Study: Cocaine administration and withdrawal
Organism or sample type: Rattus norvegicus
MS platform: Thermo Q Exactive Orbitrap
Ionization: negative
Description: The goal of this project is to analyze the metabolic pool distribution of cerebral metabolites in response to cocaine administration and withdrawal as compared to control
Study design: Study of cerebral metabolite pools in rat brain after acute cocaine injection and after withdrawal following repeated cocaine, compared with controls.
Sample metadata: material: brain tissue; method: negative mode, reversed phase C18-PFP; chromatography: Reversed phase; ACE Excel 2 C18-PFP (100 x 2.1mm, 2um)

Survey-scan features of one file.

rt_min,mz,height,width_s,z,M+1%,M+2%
0.59,147.0,1.9e6,2,1,5,1
0.59,133.0,3.7e5,3,1,6,-
0.59,129.0,2.6e5,2,1,10,25
0.59,464.6,1.3e5,2,-,-,-
0.59,115.0,1.1e5,3,1,7,-
0.59,245.0,1.0e5,3,-,-,-
0.59,103.1,7.4e4,2,-,-,-
0.60,97.0,1.0e6,2,1,0,1
0.60,292.9,7.3e5,2,-,-,-
0.60,171.0,6.4e5,3,1,4,-
0.60,269.0,5.9e5,2,1,5,-
0.60,366.8,5.5e5,2,1,5,3
0.60,390.7,2.8e5,2,-,-,-
0.60,357.0,1.8e5,2,-,-,-
0.60,343.0,1.6e5,2,1,6,-
0.60,259.0,1.6e5,3,-,-,-
0.60,117.0,1.4e5,2,-,-,-
0.60,87.0,1.1e5,3,-,-,-
0.60,454.7,9.6e4,2,1,10,-
0.60,440.8,8.5e4,2,-,-,-
0.60,488.5,7.4e4,2,-,-,-
0.60,101.0,5.0e4,3,-,-,-
0.60,472.0,4.5e4,2,-,-,-
0.60,397.9,1.7e5,2,-,-,-
0.60,300.1,1.7e5,3,1,17,-
0.60,174.1,9.2e4,2,1,15,-
0.60,495.7,7.3e4,2,-,-,-
0.60,161.0,5.4e4,3,1,13,-
0.60,177.0,5.2e4,2,-,-,-
0.60,531.6,5.1e4,1,-,-,-
0.61,430.9,1.2e5,3,-,-,-
0.61,188.1,8.1e4,2,-,-,-
0.61,528.7,6.1e4,3,-,-,-
0.61,387.0,5.9e4,3,-,-,-
0.61,355.9,4.6e4,1,-,-,-
0.61,336.0,3.9e4,1,-,-,-
0.62,146.0,1.9e6,2,-,-,-
0.62,244.0,2.9e5,2,-,-,-
0.62,132.0,2.1e5,2,-,-,-
0.62,140.1,1.0e5,2,1,6,-
0.62,128.0,7.5e4,2,-,-,-
0.62,238.0,6.9e4,2,1,9,-
0.62,504.9,5.8e4,2,1,13,-
0.62,430.2,5.1e4,2,-,-,-
0.62,333.1,2.4e6,2,1,11,3
0.62,258.0,1.9e5,2,-,-,-
0.62,102.0,1.3e5,2,-,-,-
0.62,289.1,1.2e5,2,1,23,-
0.62,666.8,7.0e4,2,-,-,-
0.62,399.1,6.2e4,3,-,-,-
0.62,218.1,5.7e4,2,-,-,-
0.62,287.0,4.3e4,2,-,-,-
0.62,427.0,4.1e4,2,-,-,-
0.62,160.1,3.7e4,2,-,-,-
0.63,195.0,1.8e6,2,1,7,2
0.63,165.0,2.7e5,2,1,7,-
0.63,308.1,6.8e4,2,-,-,-
0.64,135.0,1.5e5,2,-,-,-
0.64,204.0,3.7e4,2,-,-,-
0.65,124.0,4.9e5,3,1,6,5
0.65,104.0,2.1e5,2,-,-,-
0.65,244.9,2.1e5,2,1,15,-
0.65,236.1,1.1e5,2,-,-,-
0.65,251.1,5.3e4,3,-,-,-
0.65,131.1,5.2e4,5,-,-,-
0.65,282.9,5.0e4,3,-,-,-
0.65,201.0,4.8e4,4,-,-,-
0.65,228.9,4.8e4,3,-,-,-
0.66,89.0,1.9e6,2,1,4,-
0.66,88.0,5.0e5,2,-,-,-
0.66,145.0,1.8e5,3,-,-,-
0.66,189.0,5.5e4,2,-,-,-
0.66,335.9,5.2e4,2,-,-,-
0.66,606.0,4.7e4,2,1,43,-
0.66,224.0,4.6e4,3,-,-,-
0.66,488.9,4.5e4,2,1,46,-
0.66,208.0,3.7e4,4,-,-,-
0.66,807.9,3.7e4,2,1,39,-
0.66,214.1,6.2e5,2,1,9,5
0.66,266.9,7.4e4,3,-,-,-
0.66,311.0,5.8e4,2,-,-,-
0.66,188.1,5.5e4,3,-,-,-
0.66,291.1,5.2e4,2,-,-,-
0.66,284.0,5.0e4,2,-,-,-
0.67,118.0,7.2e5,2,-,-,-
0.67,298.1,3.5e5,2,1,18,6
0.67,269.1,9.7e4,2,-,-,-
0.67,393.9,8.5e4,2,1,41,-
0.67,400.9,7.7e4,2,-,-,-
0.67,275.1,7.0e4,3,-,-,-
0.67,318.0,7.0e4,3,1,23,-
0.67,276.2,5.7e4,2,-,-,-
0.67,402.0,4.1e4,2,-,-,-
0.67,252.1,3.9e4,3,-,-,-
0.67,404.9,3.9e4,4,-,-,-
0.68,305.2,3.0e5,2,1,21,14
0.68,332.2,1.7e5,2,-,-,-
0.68,268.0,1.0e5,2,-,-,-
0.68,304.1,7.6e4,2,-,-,-
0.68,117.0,7.3e4,4,-,-,-
0.68,262.9,5.9e4,2,-,-,-
0.68,93.1,5.3e4,2,-,-,-
0.68,270.0,5.3e4,2,-,-,-
0.68,149.1,4.8e4,3,-,-,-
0.68,388.1,4.1e4,2,-,-,-
0.68,317.3,4.1e4,2,-,-,-
0.68,179.0,2.1e6,2,1,6,13
0.68,186.1,9.6e5,2,1,8,-
0.68,366.0,4.7e5,2,1,23,9
0.68,185.1,3.9e5,2,-,-,-
0.68,359.0,3.5e5,2,1,26,13
0.68,325.1,2.2e5,2,1,27,13
0.68,119.1,2.1e5,2,1,7,10
0.68,161.0,1.8e5,3,-,-,-
0.68,365.1,1.6e5,2,-,-,-
0.68,101.0,1.2e5,3,-,-,-
0.68,372.1,1.1e5,2,-,-,-
0.68,184.1,1.1e5,2,-,-,-
0.68,113.0,1.0e5,2,-,-,-
0.68,286.1,8.1e4,3,-,-,-
0.68,225.0,8.0e4,2,1,26,-
0.68,436.0,7.3e4,1,-,-,-
0.68,278.9,6.8e4,2,-,-,-
0.68,403.0,6.2e4,2,-,-,-
0.68,260.9,5.7e4,4,1,28,-
0.68,232.1,5.0e4,2,-,-,-
0.68,381.1,4.4e4,2,-,-,-
0.68,358.1,4.1e4,3,-,-,-
0.68,411.0,4.1e4,2,-,-,-
0.68,105.1,3.9e4,3,-,-,-
0.69,250.1,7.9e4,2,-,-,-
0.69,397.0,7.7e4,2,1,40,-
0.69,143.0,7.0e4,2,-,-,-
0.69,350.6,5.3e4,2,-,-,-
0.69,374.1,4.7e4,2,-,-,-
0.69,382.0,4.0e4,2,-,-,-
0.69,280.1,3.9e4,3,-,-,-
0.70,344.0,3.1e5,2,1,16,13
0.70,164.0,2.4e5,2,1,21,-
0.70,351.1,1.2e5,2,-,-,-
0.70,87.0,1.2e5,2,-,-,-
0.70,222.1,5.4e4,2,-,-,-
0.70,375.0,3.9e4,2,-,-,-
0.70,151.1,3.7e4,2,-,-,-
0.70,155.0,5.4e5,2,1,10,5
0.70,128.0,4.1e5,2,-,-,-
0.70,308.1,1.6e5,2,1,18,16
0.70,376.1,1.3e5,2,1,20,-
0.70,315.1,1.1e5,2,1,16,-
0.70,347.0,1.1e5,2,1,22,20
0.70,353.1,1.0e5,1,1,37,27
0.70,385.1,5.9e4,2,1,35,-
0.70,369.2,4.8e4,2,-,-,-
0.70,521.1,4.3e4,2,1,19,-
0.71,173.1,4.5e5,2,1,9,9
0.71,357.1,6.0e4,3,-,-,-
0.71,103.0,3.7e4,3,-,-,-
0.72,502.3,8.1e4,2,-,-,-
0.72,688.9,5.8e4,2,1,38,-
0.72,167.0,4.5e6,2,1,7,1
0.72,335.0,1.7e6,2,1,14,3
0.72,515.1,1.4e5,4,1,21,7
0.72,676.8,6.9e4,2,-,-,-
0.72,321.9,6.6e4,2,-,-,-
0.72,844.0,5.1e4,2,-,-,-
0.73,91.0,2.4e6,2,1,4,-
0.73,154.0,4.0e5,3,-,-,-
0.73,135.0,3.9e5,2,1,6,5
0.73,779.9,5.8e4,2,1,25,-
0.73,947.7,4.4e4,2,-,-,-
0.74,509.0,4.9e5,2,1,21,6
0.74,612.0,1.8e5,2,1,20,4
0.74,953.9,1.1e5,2,1,38,-
0.74,438.0,6.6e4,2,1,38,-
0.74,715.1,4.2e4,3,-,-,-
0.74,882.8,3.9e4,2,-,-,-
0.74,183.0,3.8e4,2,-,-,-
0.74,683.0,4.5e5,2,1,29,11
0.74,496.1,2.6e5,2,1,24,7
0.74,161.0,2.0e5,3,-,-,-
0.74,386.9,7.7e4,3,-,-,-
0.74,323.1,5.2e4,2,1,23,6
0.74,599.0,4.8e4,2,1,29,-
0.75,341.0,8.2e5,3,1,12,4
0.75,786.0,1.3e5,2,1,28,10
0.75,889.1,7.1e4,2,1,43,9
0.75,280.9,5.8e4,2,-,-,-
0.75,221.2,5.5e4,3,-,-,-
0.75,207.8,4.6e4,3,1,11,-
0.75,443.9,4.0e4,2,1,23,-
0.76,114.0,5.3e5,2,1,7,-
0.76,375.0,6.0e4,2,1,24,-
0.77,347.1,5.6e4,2,1,12,7
0.77,844.9,4.0e4,2,-,-,-
0.78,606.0,4.3e4,3,1,29,9
0.79,658.1,4.2e4,4,1,24,-
0.80,316.1,4.5e4,3,1,17,8
0.80,408.0,4.7e4,2,1,22,-
0.81,253.1,8.9e5,2,1,11,3
0.81,507.0,8.4e4,2,1,20,-
0.82,427.0,6.1e4,2,1,19,3
0.83,677.1,9.0e4,3,1,28,11
0.84,503.1,1.1e6,4,1,19,5
0.84,549.0,4.6e4,5,1,29,12
0.86,389.1,1.2e5,2,1,17,4
0.87,196.1,7.4e4,2,-,-,-
0.87,197.1,4.8e4,2,1,10,-
0.88,116.0,6.0e5,2,1,7,1
0.89,222.1,5.3e4,2,1,11,5
0.89,179.0,1.6e5,2,1,8,-
0.92,151.0,6.0e5,2,1,7,1
0.92,304.0,1.2e5,3,1,12,6
0.93,235.1,3.9e4,2,-,-,-
0.93,533.9,6.7e4,2,1,23,5
0.93,817.0,5.9e4,3,1,39,13
0.94,665.0,4.3e5,2,1,27,8
0.94,382.2,3.8e5,2,1,18,3
0.96,415.2,7.9e4,4,1,15,5
0.97,862.1,4.1e4,3,1,37,12
0.98,196.0,1.9e5,2,-,-,-
0.99,190.1,6.0e4,2,1,10,-
1.01,665.1,4.2e5,3,1,25,7
1.01,283.1,8.4e4,2,1,14,3
1.01,201.1,5.1e4,4,1,14,-
1.01,160.0,3.8e4,2,-,-,-
1.03,226.1,5.6e4,2,1,16,-
1.04,111.0,7.9e4,2,-,-,-
1.04,363.0,5.3e4,2,1,13,4
1.05,181.0,1.5e5,2,1,8,-
1.05,243.1,7.3e4,2,1,14,-
1.05,366.1,5.4e4,2,1,17,-
1.07,192.0,2.7e5,2,1,11,3
1.07,147.1,4.1e4,2,-,-,-
1.08,151.0,5.4e5,2,1,9,5
1.08,148.0,2.3e5,3,1,8,-
1.08,300.0,3.8e4,2,1,22,18
1.09,979.1,1.2e5,2,1,34,21
1.10,349.2,8.2e4,2,1,16,4
1.10,976.1,6.5e4,2,1,46,-
1.13,755.1,2.4e5,2,1,27,6
1.13,377.2,7.7e4,2,1,6,-
1.13,122.0,6.1e4,2,1,8,2
1.15,827.1,9.9e5,3,1,30,10
1.15,165.0,4.2e4,6,1,11,-
1.15,183.0,7.7e4,4,-,-,-
1.18,299.1,4.2e4,2,1,13,-
1.24,168.0,8.6e4,2,1,12,-
1.24,963.0,4.7e4,2,1,46,14
1.25,135.0,9.1e4,3,1,8,-
1.26,180.1,3.7e4,3,1,15,-
1.30,989.2,1.5e6,4,1,37,13
1.31,223.0,1.2e5,2,1,13,-
1.31,494.3,4.5e4,4,1,25,4
1.32,242.0,1.5e5,2,1,13,-
1.38,130.0,6.7e5,2,1,8,1
1.38,818.4,4.5e5,2,1,20,2
1.38,737.4,1.7e5,2,1,22,-
1.38,236.1,8.0e4,1,1,10,-
1.38,344.2,4.3e4,1,-,-,-
1.39,899.3,4.1e5,2,-,-,-
1.40,278.1,3.2e5,2,1,11,2
1.40,899.9,2.3e5,2,-,-,-
1.40,557.0,1.9e5,2,1,19,7
1.41,980.5,2.6e5,4,1,29,5
1.41,318.1,8.9e4,2,1,14,9
1.42,522.0,1.6e5,1,1,23,6
1.43,438.0,5.4e4,2,-,-,-
1.43,243.0,1.1e6,2,1,11,3
1.43,133.1,8.6e5,2,1,9,-
1.43,487.0,4.8e5,2,1,21,5
1.43,111.0,4.0e5,2,-,-,-
1.43,377.0,7.4e4,2,1,20,-
1.43,344.1,7.3e4,2,1,11,-
1.43,393.1,7.0e4,2,1,20,12
1.43,587.9,5.3e4,2,1,32,7
1.43,386.2,4.0e4,2,1,20,7
1.43,289.0,3.9e4,2,1,26,6
1.44,374.0,8.5e4,2,1,16,-
1.44,423.0,5.0e4,1,1,33,-
1.44,329.1,3.9e4,2,1,10,-
1.45,130.1,1.0e6,2,1,7,-
1.45,179.0,4.3e4,2,1,9,-
1.46,310.0,9.2e4,2,1,14,7
1.46,462.1,4.7e4,2,1,24,21
1.46,218.1,1.6e6,2,1,10,1
1.46,437.0,4.2e5,1,1,19,3
1.48,257.1,7.6e4,2,1,9,-
1.48,476.1,4.3e4,1,1,25,9
1.48,204.0,8.0e4,2,1,13,-
1.48,501.2,3.6e4,2,1,29,-
1.49,384.2,7.6e4,2,1,19,-
1.50,247.0,8.6e4,2,1,9,8
1.51,243.1,3.7e4,2,1,21,-
1.51,443.2,3.0e5,2,1,24,6
1.52,314.2,6.0e4,2,1,18,-
1.55,405.2,2.4e5,2,1,18,4
1.55,811.1,5.2e4,3,1,30,12
1.56,673.1,1.4e5,1,1,33,7
1.57,802.2,4.7e4,2,-,-,-
1.57,267.1,2.3e6,2,1,12,2
1.57,535.0,3.4e5,2,1,21,5
1.57,802.9,2.4e5,2,1,42,10
1.57,275.1,1.3e5,2,1,16,4
1.58,697.0,7.7e4,1,1,29,-
1.58,208.1,3.8e4,2,1,12,-
1.59,429.2,1.1e5,2,1,16,3
1.60,283.1,1.6e5,3,1,16,3
1.60,380.2,1.1e5,2,1,23,5
1.61,412.1,1.1e5,1,1,22,9
1.61,848.1,6.2e4,2,1,42,13
1.62,282.1,6.8e5,2,-,-,-
1.62,203.0,7.0e4,2,1,11,7
1.62,565.1,6.7e4,3,1,31,-
1.62,170.0,6.4e4,2,-,-,-
1.67,344.0,8.0e4,2,1,20,8
1.67,274.2,1.1e5,2,1,13,-
1.67,484.9,4.0e4,1,1,27,-
1.68,210.0,1.5e5,2,1,11,1
1.69,933.4,5.7e4,2,1,47,17
1.70,176.1,5.2e4,3,1,13,-
1.72,369.2,1.3e5,2,1,18,3
1.72,314.1,5.1e4,2,1,19,-
1.73,238.1,1.1e5,2,1,13,-
1.77,416.2,1.1e5,2,1,19,13
1.77,279.1,6.1e4,2,1,20,-
1.78,208.1,4.2e4,2,1,16,-
1.78,426.1,4.9e4,2,1,25,-
1.78,267.1,4.8e4,2,1,18,10
1.78,313.0,3.8e4,2,-,-,-
1.79,252.1,6.8e4,2,1,19,-
1.81,369.2,1.3e5,2,1,18,4
1.82,292.1,5.4e5,2,1,14,2
1.82,585.1,5.0e5,2,1,29,6
1.82,207.1,9.5e4,2,-,-,-
1.82,584.5,9.1e4,3,-,-,-
1.82,281.2,5.6e4,2,1,14,-
1.82,607.3,3.7e4,2,1,33,-
1.85,233.0,3.2e5,2,1,10,6
1.85,848.4,1.6e5,2,-,-,-
1.85,243.1,5.0e4,2,1,18,-
1.86,296.2,1.0e5,2,1,16,-
1.86,364.2,9.3e4,2,1,17,8
1.89,411.1,5.3e4,2,1,23,-
1.91,453.2,5.1e4,2,-,-,-
1.92,249.1,7.3e4,2,1,16,-
1.92,220.1,7.1e4,2,1,15,-
1.93,172.1,1.1e6,2,1,9,1
1.93,345.1,4.3e4,2,1,34,-
1.93,715.5,3.8e4,4,1,25,-
1.94,188.1,2.4e5,2,1,10,1
1.94,549.2,7.2e4,2,1,23,-
1.94,171.2,6.9e4,3,-,-,-
1.95,368.2,7.2e4,2,-,-,-
1.95,369.1,3.9e4,3,1,21,13
1.96,164.0,1.8e6,2,1,10,1
1.96,274.0,4.0e5,2,1,13,6
1.96,683.1,8.4e4,2,1,35,10
1.96,329.0,7.7e4,2,1,30,-
1.96,328.4,3.7e4,2,-,-,-
1.97,434.1,8.0e4,2,1,30,-
1.97,217.0,8.5e4,2,-,-,-
1.98,222.0,1.7e5,2,1,14,2
1.99,489.2,3.9e4,2,1,20,10
2.03,345.1,5.4e4,2,1,22,-
2.05,416.1,4.3e4,2,1,24,-
2.06,173.0,3.7e4,2,-,-,-
2.07,258.0,1.9e5,2,1,12,5
2.07,235.1,7.7e4,2,1,15,-
2.08,518.2,1.8e5,2,1,27,6
2.08,777.1,4.5e4,2,1,37,16
2.12,188.0,4.0e5,2,1,11,1
2.12,515.0,1.3e5,2,1,31,5
2.12,144.1,4.8e4,2,1,17,-
2.12,363.1,4.1e4,2,1,21,-
2.13,326.1,2.8e5,2,1,15,3
2.13,653.0,7.1e4,2,1,34,9
2.13,165.1,5.3e4,2,1,13,-
2.14,518.3,8.4e4,2,1,29,-
2.15,683.0,1.1e5,2,1,38,8
2.15,645.0,5.2e4,2,1,19,-
2.15,875.0,4.5e4,2,1,63,-
2.15,735.1,3.7e4,2,1,29,-
2.16,712.9,7.9e5,2,1,37,9
2.16,712.2,1.2e5,2,-,-,-
2.16,943.9,4.8e4,2,1,42,26
2.16,356.2,1.6e6,2,1,18,3
2.16,564.9,6.0e5,1,1,27,6
2.16,395.3,6.5e4,2,1,28,7
2.16,194.1,4.0e4,2,1,10,7
2.17,208.1,3.1e6,2,1,13,2
2.17,417.1,7.9e5,2,1,25,6
2.17,574.0,2.5e5,2,1,27,6
2.17,722.0,1.4e5,2,1,35,-
2.17,564.0,8.1e4,2,-,-,-
2.18,365.1,4.7e5,2,1,19,4
2.18,207.3,3.3e5,2,-,-,-
2.18,416.3,2.4e5,2,-,-,-
2.18,573.2,9.0e4,2,-,-,-
2.18,648.4,6.7e4,2,1,57,-
2.18,561.0,5.5e4,2,1,45,-
